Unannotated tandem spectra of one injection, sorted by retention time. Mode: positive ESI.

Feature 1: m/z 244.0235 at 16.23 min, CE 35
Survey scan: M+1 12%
strong (>30%): 197.992 179.981 100.025
medium (5-30%): 118.035 215.957 221.008 233.967 238.973 202.997 238.935

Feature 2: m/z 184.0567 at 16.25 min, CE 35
strong (>30%): 156.008 137.998 179.024 155.007 161.041 161.013 136.996
medium (5-30%): 117.051 118.035 135.061

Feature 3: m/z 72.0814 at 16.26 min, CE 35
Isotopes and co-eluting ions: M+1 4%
strong (>30%): 72.081
medium (5-30%): 55.055 57.058

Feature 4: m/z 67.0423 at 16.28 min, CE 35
strong (>30%): 67.042 59.400 50.621

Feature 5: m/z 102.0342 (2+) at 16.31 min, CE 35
strong (>30%): 60.958 79.018 56.966
medium (5-30%): 97.008 88.024 74.097 74.061 67.511 58.066 76.516

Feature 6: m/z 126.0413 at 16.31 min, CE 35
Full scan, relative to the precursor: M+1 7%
strong (>30%): 102.022 101.025 120.033 121.015 121.036 103.026 119.035
medium (5-30%): 85.051 120.014 84.960

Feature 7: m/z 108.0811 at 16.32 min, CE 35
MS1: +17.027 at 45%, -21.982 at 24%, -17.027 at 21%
strong (>30%): 108.081
weak (<5%): 64.000 53.046 53.893

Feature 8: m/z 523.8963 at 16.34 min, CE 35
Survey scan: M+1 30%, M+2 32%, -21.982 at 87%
strong (>30%): 220.733 272.961 314.033 66.424
medium (5-30%): 90.584 148.521 126.767 65.755 83.830 123.686

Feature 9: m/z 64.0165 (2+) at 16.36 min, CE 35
strong (>30%): 86.307 123.686 57.691 61.654 50.777 88.117 127.447 82.258 56.847

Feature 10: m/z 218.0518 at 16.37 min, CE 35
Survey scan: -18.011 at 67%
strong (>30%): 194.987 212.998 194.951
medium (5-30%): 212.961 95.050

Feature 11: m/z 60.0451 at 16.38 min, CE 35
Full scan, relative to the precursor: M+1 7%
strong (>30%): 60.045 60.064
medium (5-30%): 60.058

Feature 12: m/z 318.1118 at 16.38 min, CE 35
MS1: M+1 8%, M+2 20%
strong (>30%): 313.107 290.091 295.096 248.044
medium (5-30%): 254.033 270.065 318.112 288.075 272.043 272.080

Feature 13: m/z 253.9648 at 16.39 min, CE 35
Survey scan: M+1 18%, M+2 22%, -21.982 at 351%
strong (>30%): 230.949 212.938 248.947
medium (5-30%): 253.965 219.872

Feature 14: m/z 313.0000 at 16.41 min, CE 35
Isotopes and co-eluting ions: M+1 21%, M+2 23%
strong (>30%): 91.055 176.026 158.015 149.024 286.907 289.940 271.930
medium (5-30%): 304.916 199.042 153.009

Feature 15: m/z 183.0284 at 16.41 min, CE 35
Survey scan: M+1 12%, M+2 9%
strong (>30%): 155.007 136.996 178.023 160.012
weak (<5%): 154.010 136.000 118.986

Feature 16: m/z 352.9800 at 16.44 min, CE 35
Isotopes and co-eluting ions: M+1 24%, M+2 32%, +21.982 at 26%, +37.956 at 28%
strong (>30%): 215.170 192.989 210.999 216.005 234.016
medium (5-30%): 326.886 336.327 239.022 89.028 213.237

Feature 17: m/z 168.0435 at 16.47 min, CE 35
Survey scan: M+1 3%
strong (>30%): 145.028 102.022 120.033 163.038
medium (5-30%): 122.012 140.022 168.044 163.020 84.012 125.038

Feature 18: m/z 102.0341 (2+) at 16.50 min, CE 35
strong (>30%): 60.958 79.018 56.966 97.008 88.024
medium (5-30%): 74.061 74.097 67.511 90.526 76.516

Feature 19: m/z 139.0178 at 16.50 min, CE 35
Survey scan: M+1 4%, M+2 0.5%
strong (>30%): 56.966
medium (5-30%): 116.002 97.992 134.013 93.957 78.901 68.071 65.065

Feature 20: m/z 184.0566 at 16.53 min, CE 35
strong (>30%): 137.997 156.008 161.041 155.007 179.024 161.013 136.996
medium (5-30%): 118.035 117.051 136.045

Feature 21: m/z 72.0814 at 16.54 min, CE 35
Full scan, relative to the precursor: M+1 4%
strong (>30%): 72.081
medium (5-30%): 55.055 57.058

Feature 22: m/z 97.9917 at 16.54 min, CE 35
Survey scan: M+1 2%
strong (>30%): 56.966

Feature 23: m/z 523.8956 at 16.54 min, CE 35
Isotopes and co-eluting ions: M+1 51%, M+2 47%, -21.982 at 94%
strong (>30%): 214.251
medium (5-30%): 272.962 298.941 379.912 386.898 58.908 145.846 64.909 377.740 79.068

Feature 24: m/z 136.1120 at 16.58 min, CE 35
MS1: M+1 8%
strong (>30%): 136.112
weak (<5%): 121.089

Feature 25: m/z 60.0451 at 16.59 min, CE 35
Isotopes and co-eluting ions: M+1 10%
strong (>30%): 60.045 60.064
medium (5-30%): 60.058

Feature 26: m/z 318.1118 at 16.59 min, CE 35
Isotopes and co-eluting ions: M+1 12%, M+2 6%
strong (>30%): 313.107 290.090 295.096 248.044
medium (5-30%): 254.033 288.075 215.087 270.064 272.043 272.080

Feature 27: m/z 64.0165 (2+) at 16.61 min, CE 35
strong (>30%): 51.061 64.019 69.167 107.859 86.236 97.508 73.673 110.639 51.059 127.116

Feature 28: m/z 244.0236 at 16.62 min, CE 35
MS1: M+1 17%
strong (>30%): 197.992 179.981 100.025 215.957
medium (5-30%): 233.967 238.972 118.035 221.008 202.997 238.935

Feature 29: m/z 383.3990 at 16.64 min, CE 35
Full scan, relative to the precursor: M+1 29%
strong (>30%): 266.957 219.878 308.935 267.958 248.946 290.924 289.927 193.133 289.974
medium (5-30%): 94.946

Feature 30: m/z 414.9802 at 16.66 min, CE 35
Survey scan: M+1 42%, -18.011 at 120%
strong (>30%): 216.071 251.980 216.084 119.086
medium (5-30%): 323.311 325.358 301.975 63.054 344.884 158.858

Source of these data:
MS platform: Q Exactive
Run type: blank
Method: HILIC positive mode DDA
Data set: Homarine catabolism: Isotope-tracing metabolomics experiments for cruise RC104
